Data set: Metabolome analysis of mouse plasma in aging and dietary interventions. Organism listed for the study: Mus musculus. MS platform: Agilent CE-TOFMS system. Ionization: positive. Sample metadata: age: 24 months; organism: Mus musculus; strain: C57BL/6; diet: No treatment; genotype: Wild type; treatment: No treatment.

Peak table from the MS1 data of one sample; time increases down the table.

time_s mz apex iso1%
2052 267.234 2.2e3 -
2053 122.059 2.6e3 -
2054 65.991 8.8e3 -
2054 355.281 6.4e3 -
2054 101.009 2.4e3 -
2054 116.996 6.1e3 -
2054 297.245 2.4e3 -
2055 425.219 7.1e3 -
2055 197.224 2.4e3 -
2056 107.072 3.7e3 -
2056 64.018 3.3e3 -
2056 67.257 2.8e3 -
2057 203.078 2.7e3 -
2057 67.295 2.4e3 -
2057 137.032 2.2e3 -
2058 153.035 7.6e3 -
2058 165.063 7.5e3 -
2058 135.028 4.2e3 -
2058 125.043 2.2e3 -
2059 67.465 2.4e3 -
2061 68.072 2.5e3 -
2062 129.033 7.3e3 -
2063 66.277 7.0e3 -
2063 67.138 4.2e3 -
2064 66.230 8.4e3 -
2064 116.996 5.2e3 -
2064 68.019 3.9e3 -
2065 67.011 3.3e3 -
2065 83.149 2.6e3 -
2065 84.077 2.3e3 -
2065 385.299 2.3e3 -
2065 267.228 2.3e3 -
2066 129.029 7.1e3 -
2066 162.995 4.3e3 -
2068 68.023 4.4e3 -
2068 64.975 2.7e3 -
2071 66.597 4.4e3 -
2072 165.007 2.4e3 -
2073 182.038 2.6e3 -
2074 153.031 6.4e3 -
2074 67.337 2.4e3 -
2074 195.025 2.4e3 -
2075 67.030 3.0e3 -
2076 116.996 4.2e3 -
2076 64.905 2.2e3 -
2078 64.932 2.2e3 -
2078 179.036 2.5e3 -
2078 182.033 2.3e3 -
2079 457.353 3.1e3 -
2080 66.710 4.1e3 -
2080 97.203 2.3e3 -
2082 195.134 6.8e3 -
2082 68.018 3.4e3 -
2082 265.065 2.2e3 -
2084 122.073 3.5e3 -
2084 135.024 2.6e3 -
2084 195.021 2.4e3 -
2085 61.177 7.4e3 -
2085 177.018 3.2e3 -
2086 61.223 5.2e3 -
2086 311.254 5.0e3 -
2086 151.012 2.4e3 -
2087 101.030 2.3e3 -
2087 64.951 2.1e3 -
2088 68.022 3.9e3 -
2088 179.037 2.8e3 -
2088 195.034 2.5e3 -
2088 297.245 2.7e3 -
2090 66.747 3.8e3 -
2090 67.351 2.4e3 -
2091 66.474 5.2e3 -
2091 161.054 3.0e3 -
2091 87.081 2.6e3 -
2092 67.002 2.9e3 -
2092 116.991 4.7e3 -
2092 83.149 2.8e3 -
2093 162.996 4.0e3 -
2093 195.025 2.3e3 -
2094 67.025 3.0e3 -
2095 66.804 3.7e3 -
2095 67.181 3.3e3 -
2095 182.038 2.9e3 -
2096 67.332 2.7e3 -
2098 355.287 5.8e3 -
2098 64.017 2.8e3 -
2098 297.245 2.7e3 -
2098 64.821 2.2e3 -
2099 93.054 4.2e3 -
2099 203.084 2.3e3 -
2100 51.106 2.3e3 -
2100 164.985 2.3e3 -
2101 68.022 4.0e3 -
2102 93.092 4.8e3 -
2102 69.056 7.9e3 -
2102 66.531 4.9e3 -
2102 66.954 3.3e3 -
2102 97.202 2.4e3 -
2103 165.015 2.5e3 -
2104 67.002 3.0e3 -
2104 84.077 2.3e3 -
2104 116.996 5.0e3 -
2104 66.691 4.0e3 -
2104 253.215 2.1e3 -
2105 107.072 3.7e3 -
2106 68.017 3.6e3 -
2106 66.860 3.5e3 -
2106 161.059 2.9e3 -
2106 267.228 2.4e3 -
2107 135.023 3.1e3 -
2108 64.923 2.2e3 -
2108 385.291 2.5e3 -
2108 101.013 2.5e3 -
2110 197.229 2.2e3 -
2111 67.370 2.4e3 -
2112 66.766 3.8e3 -
2112 67.219 2.9e3 -
2112 67.517 2.3e3 -
2112 182.033 3.0e3 -
2113 66.691 4.2e3 -
2114 162.995 4.0e3 -
2114 487.358 3.0e3 -
2114 87.080 2.8e3 -
2114 64.975 2.7e3 -
2114 67.465 2.4e3 -
2114 101.009 2.2e3 -
2114 267.234 2.2e3 -
2115 203.078 2.8e3 -
2116 67.574 2.3e3 -
2117 297.239 2.9e3 -
2118 66.988 3.2e3 -
2118 267.228 2.3e3 -
2119 182.038 3.3e3 -
2119 197.229 2.2e3 -
2120 129.033 7.5e3 -
2120 67.171 3.5e3 -
2120 487.366 3.1e3 -
2121 66.756 4.1e3 -
2121 107.069 3.4e3 -
2121 83.149 2.5e3 -
2122 66.408 5.9e3 -
2122 107.072 3.7e3 -
2123 385.290 2.4e3 -
2124 162.990 4.9e3 -
2124 135.023 3.9e3 -
2124 179.029 3.2e3 -
2124 122.059 2.6e3 -
2124 84.962 2.5e3 -
2124 125.043 2.3e3 -
2125 66.502 5.2e3 -
2125 66.559 4.8e3 -
2125 67.531 2.2e3 -
2125 101.009 2.2e3 -
2126 87.084 2.6e3 -
2127 66.808 3.6e3 -
2128 68.079 2.6e3 -
2128 197.229 2.2e3 -
2129 66.785 3.7e3 -
2129 93.050 3.6e3 -
2130 116.986 4.7e3 -
2132 125.039 2.9e3 -
2132 68.997 5.5e3 -
2134 183.215 2.3e3 -
2134 66.314 6.7e3 -
2134 64.812 2.1e3 -
2136 297.239 2.7e3 28
2136 267.228 2.3e3 -
2136 64.905 2.2e3 -
2136 66.945 3.5e3 -
2136 87.081 2.7e3 -
2137 385.298 2.3e3 -
2138 66.029 8.7e3 -
2138 93.053 3.2e3 -
2138 67.333 2.5e3 -
2139 66.253 8.1e3 -
2139 66.418 5.7e3 -
2139 66.484 5.4e3 -
2139 69.000 4.7e3 -
2139 67.214 2.9e3 -
2140 68.017 4.2e3 -
2141 67.021 3.2e3 -
2142 182.033 3.4e3 -
2142 64.952 2.3e3 -
2142 68.997 5.1e3 -
2143 68.021 4.0e3 -
2143 83.150 2.5e3 -
2143 87.077 2.2e3 -
2144 67.370 2.4e3 -
2144 66.225 8.6e3 -
2144 116.996 5.4e3 -
2144 135.028 3.4e3 -
2144 267.228 2.4e3 -
2144 164.984 2.3e3 -
2144 67.579 2.2e3 -
2145 64.018 2.9e3 -
2145 267.234 2.2e3 -
2146 162.990 3.7e3 -
2146 203.073 2.4e3 -
2147 165.015 2.6e3 -
2148 297.239 2.9e3 -
2149 69.000 4.9e3 -
2149 203.078 2.9e3 -
2149 87.084 2.6e3 -
2150 487.366 2.7e3 -
2150 83.149 2.5e3 -
2150 67.408 2.4e3 -
2151 64.975 2.6e3 -
2152 153.031 7.2e3 -
2152 116.996 4.8e3 -
2152 162.995 3.7e3 -
2152 385.298 2.2e3 -
2153 129.033 6.4e3 -
2153 66.775 3.8e3 -
2153 67.436 2.4e3 -
2154 85.027 5.2e3 -
2155 107.072 3.7e3 -
2155 125.044 2.7e3 -
2158 66.029 8.7e3 -
2158 197.229 2.4e3 -
2158 65.996 8.5e3 -
2158 66.305 7.0e3 -
2158 67.360 2.7e3 -
2159 163.025 4.4e3 -
2159 64.942 2.2e3 -
2160 169.045 3.9e3 -
2160 189.058 2.8e3 -
2160 87.081 2.6e3 -
2160 67.579 2.3e3 -
2160 161.031 7.6e3 -
2161 112.028 8.8e3 -
2161 67.238 2.7e3 -
2162 251.109 3.0e3 -
2162 67.209 3.0e3 -
2163 87.084 2.2e3 -
2164 179.079 4.9e3 -
2164 204.582 5.4e3 -
2164 171.090 4.3e3 -
2164 67.214 2.8e3 -
2164 255.088 2.8e3 -
2165 179.073 4.6e3 -
2166 311.254 8.2e3 22
2166 212.064 5.1e3 -
2167 297.239 4.0e3 -
2167 165.541 2.5e3 -
2168 140.071 2.4e3 -
2168 104.041 4.0e3 -
2168 64.985 2.6e3 -
2168 197.224 2.3e3 -
2169 151.066 8.3e3 18
2169 66.813 3.4e3 -
2169 385.291 2.6e3 -
2169 64.937 2.2e3 -
2170 310.237 4.4e3 -
2170 158.160 3.9e3 -
2170 297.245 3.7e3 -
2170 214.073 2.6e3 -
2170 158.209 2.4e3 -
2170 167.035 3.6e3 -
2170 211.567 2.2e3 -
2171 487.358 3.1e3 -
2171 64.989 2.4e3 -
2172 107.072 4.2e3 -
2172 149.007 2.2e3 -
2172 213.064 4.5e3 -
2172 211.066 2.4e3 -
2173 429.319 2.4e3 -
2174 151.094 5.4e3 -
2174 166.042 3.0e3 -
2174 195.069 6.0e3 -
2175 174.536 3.8e3 -
2175 66.799 3.5e3 -
2175 166.548 3.0e3 -
2176 195.063 4.9e3 -
2176 68.017 3.1e3 -
2176 239.081 2.9e3 -
2177 385.298 2.7e3 -
2178 167.041 3.0e3 -
2178 75.242 2.1e3 -
2178 238.083 5.6e3 -
2178 126.075 5.6e3 -
2178 231.077 2.3e3 -
2178 67.304 2.2e3 -
2179 248.086 8.7e3 25
2179 204.577 7.5e3 -
2179 213.071 3.4e3 -
2179 205.072 3.1e3 -
2179 160.052 2.8e3 -
2179 217.093 2.6e3 -
2179 149.048 2.6e3 -
2179 123.067 2.5e3 -
2179 97.203 2.3e3 -
2180 283.092 6.9e3 -
2180 190.078 4.5e3 -
2180 181.036 2.7e3 -
2181 77.057 2.4e3 -
2182 107.069 5.0e3 -
2182 292.100 3.9e3 -
2182 284.101 4.8e3 34
2182 193.090 4.1e3 -
2182 289.094 3.7e3 -
2182 185.385 3.1e3 -
2182 149.077 2.8e3 -
2182 134.084 2.8e3 -
2182 135.066 2.5e3 -
2182 94.287 2.5e3 -
2182 215.072 2.4e3 -
2182 238.582 2.2e3 -
2183 93.460 7.9e3 -
2183 103.039 6.4e3 -
2183 282.091 6.3e3 -
2183 209.560 6.2e3 -
2183 97.028 4.4e3 -
2183 240.599 3.2e3 -
2183 328.104 2.5e3 -
2183 330.048 2.3e3 -
2183 211.567 2.3e3 -
2183 369.096 2.3e3 -
2184 115.285 6.9e3 -
2184 380.112 6.1e3 -
2184 163.132 5.8e3 -
2184 371.112 4.3e3 -
2184 66.474 4.3e3 -
2184 282.589 2.8e3 -
2184 275.098 2.4e3 -
2184 344.596 2.3e3 -
2184 195.069 5.2e3 -
2184 288.077 4.8e3 -
2184 68.017 3.3e3 -
2184 105.055 2.2e3 -
2185 201.569 6.0e3 -
2185 290.079 4.8e3 -
2185 385.284 3.1e3 -
2185 94.019 2.8e3 -
2186 246.073 6.9e3 -
2186 135.069 2.9e3 -
2186 328.067 2.2e3 -
2186 68.072 2.1e3 -
2186 372.121 5.8e3 38
2186 204.582 4.2e3 -
2186 336.099 3.4e3 -
2186 219.044 2.7e3 -
2186 405.101 2.5e3 -
2187 317.086 4.5e3 -
2187 229.141 3.3e3 -
2188 66.371 5.6e3 -
2188 413.323 4.2e3 -
2188 66.813 3.2e3 -
2189 384.124 4.5e3 -
2189 326.120 2.4e3 -
2189 67.304 2.3e3 -
2190 398.113 4.5e3 -
2190 66.512 4.4e3 -
2190 97.032 4.2e3 -
2190 337.092 3.8e3 -
2190 385.292 3.3e3 -
2190 336.106 2.8e3 -
2190 380.611 2.6e3 -
2190 391.119 2.4e3 -
2190 187.061 2.1e3 -
2191 273.169 2.2e3 -
2192 426.219 3.2e3 -
2192 229.142 3.0e3 -
2192 146.056 3.8e3 -
2192 298.082 3.6e3 -
2192 387.611 2.7e3 -
2193 245.578 2.4e3 -
2194 169.042 3.6e3 -
2195 55.035 7.2e3 -
2195 55.016 5.4e3 -
2195 67.314 2.3e3 -
2196 66.559 4.4e3 -
2196 197.086 6.6e3 -
2197 195.045 2.8e3 -
2198 297.245 4.5e3 -
2198 169.044 3.5e3 -
2198 83.149 2.4e3 -
2198 140.072 2.4e3 -
2198 68.019 3.5e3 -
2198 51.106 2.4e3 -
2199 369.301 5.8e3 -
2199 171.091 3.1e3 -
2199 197.229 2.5e3 -
2200 66.563 4.8e3 -
2201 377.329 3.2e3 -
2202 151.061 4.2e3 -
2202 68.017 3.8e3 -
2203 254.080 2.2e3 -
2204 269.058 7.7e3 -
2204 297.239 3.7e3 -
2205 107.069 4.7e3 -
2205 66.700 4.1e3 -
2205 487.358 3.0e3 -
2205 251.110 2.6e3 -
2205 68.072 2.4e3 -
2206 253.078 6.8e3 -
2206 164.057 2.6e3 -
2206 311.119 2.3e3 -
2206 66.248 8.0e3 -
2206 68.997 5.1e3 -
2206 87.079 4.0e3 -
2207 163.026 3.4e3 -
